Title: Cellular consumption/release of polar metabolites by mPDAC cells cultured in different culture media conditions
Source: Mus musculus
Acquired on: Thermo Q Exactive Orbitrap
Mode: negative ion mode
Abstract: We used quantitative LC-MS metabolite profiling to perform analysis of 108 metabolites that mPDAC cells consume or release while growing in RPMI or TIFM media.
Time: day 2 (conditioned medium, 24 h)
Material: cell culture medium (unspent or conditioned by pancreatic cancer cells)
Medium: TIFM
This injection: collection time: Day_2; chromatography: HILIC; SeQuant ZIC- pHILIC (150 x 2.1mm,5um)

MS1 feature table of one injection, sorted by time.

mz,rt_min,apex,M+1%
334.859,8.88,6.3e4,-
94.987,8.88,3.7e4,-
212.787,8.88,3.5e4,-
218.780,8.88,3.3e4,-
94.992,8.88,2.7e4,-
223.071,8.88,2.2e4,-
312.853,8.90,6.5e4,-
214.785,8.90,5.9e4,-
261.000,8.90,5.8e4,-
178.817,8.90,5.1e4,-
208.925,8.90,4.9e4,-
213.786,8.90,4.0e4,-
176.819,8.90,3.3e4,-
180.814,8.90,2.5e4,-
138.021,8.90,2.2e4,-
91.023,8.90,2.2e4,-
256.881,8.92,2.4e5,-
251.065,8.92,9.6e4,-
255.824,8.92,7.7e4,-
314.851,8.92,7.3e4,-
179.020,8.92,3.8e4,-
115.004,8.92,3.7e4,-
180.928,8.92,2.9e4,-
199.956,8.92,2.3e4,-
176.906,8.94,1.4e5,-
169.835,8.94,1.3e5,-
290.993,8.94,1.2e5,-
214.997,8.94,7.0e4,-
262.998,8.94,4.9e4,-
382.903,8.94,2.9e4,-
168.838,8.96,1.5e5,-
174.908,8.96,1.4e5,-
288.995,8.96,1.2e5,-
172.832,8.96,1.2e5,-
181.073,8.96,8.6e4,-
174.830,8.96,6.2e4,-
346.882,8.96,4.6e4,-
348.879,8.96,2.4e4,-
170.835,8.98,2.1e5,-
194.053,8.98,2.0e5,-
198.081,8.98,1.4e5,-
338.032,8.98,7.5e4,-
685.196,8.98,6.4e4,-
216.994,8.98,5.8e4,-
208.950,8.98,5.8e4,-
138.876,8.98,4.4e4,-
118.993,8.98,4.0e4,-
213.930,8.98,3.3e4,-
270.900,9.00,2.1e5,-
164.841,9.00,9.7e4,-
161.844,9.00,5.7e4,-
164.985,9.00,4.6e4,-
166.837,9.00,3.3e4,-
194.012,9.00,3.0e4,-
114.032,9.02,1.9e5,-
273.103,9.02,1.5e5,-
167.838,9.02,1.2e5,-
159.482,9.02,1.1e5,-
313.043,9.02,1.1e5,-
285.048,9.02,9.6e4,-
162.844,9.02,9.0e4,-
234.058,9.02,7.5e4,-
353.057,9.02,7.1e4,-
132.901,9.02,7.0e4,-
152.888,9.02,6.0e4,-
308.933,9.02,4.9e4,-
158.035,9.04,1.0e5,-
252.069,9.04,9.2e4,-
259.057,9.04,6.0e4,-
205.874,9.04,4.3e4,-
224.247,9.04,4.2e4,-
287.175,9.04,4.0e4,-
336.901,9.06,2.1e5,30
351.060,9.06,2.0e5,-
160.843,9.06,1.2e5,-
212.841,9.06,7.3e4,-
173.090,9.06,5.1e4,-
85.203,9.06,4.9e4,-
88.766,9.06,4.1e4,-
86.022,9.06,4.0e4,-
391.021,9.06,4.0e4,-
81.553,9.06,3.9e4,-
72.391,9.06,3.3e4,-
176.458,9.06,3.2e4,-
390.889,9.08,1.9e5,-
150.891,9.08,1.3e5,-
208.847,9.08,1.1e5,-
423.961,9.08,1.1e5,-
553.753,9.08,8.5e4,-
662.402,9.08,7.2e4,-
188.430,9.08,5.3e4,-
128.692,9.08,5.1e4,-
199.956,9.08,4.8e4,-
389.893,9.08,4.7e4,-
184.703,9.08,4.6e4,-
80.141,9.08,3.1e4,-
96.984,9.10,1.3e5,-
210.844,9.10,1.3e5,-
74.962,9.10,1.1e5,-
118.953,9.10,8.9e4,-
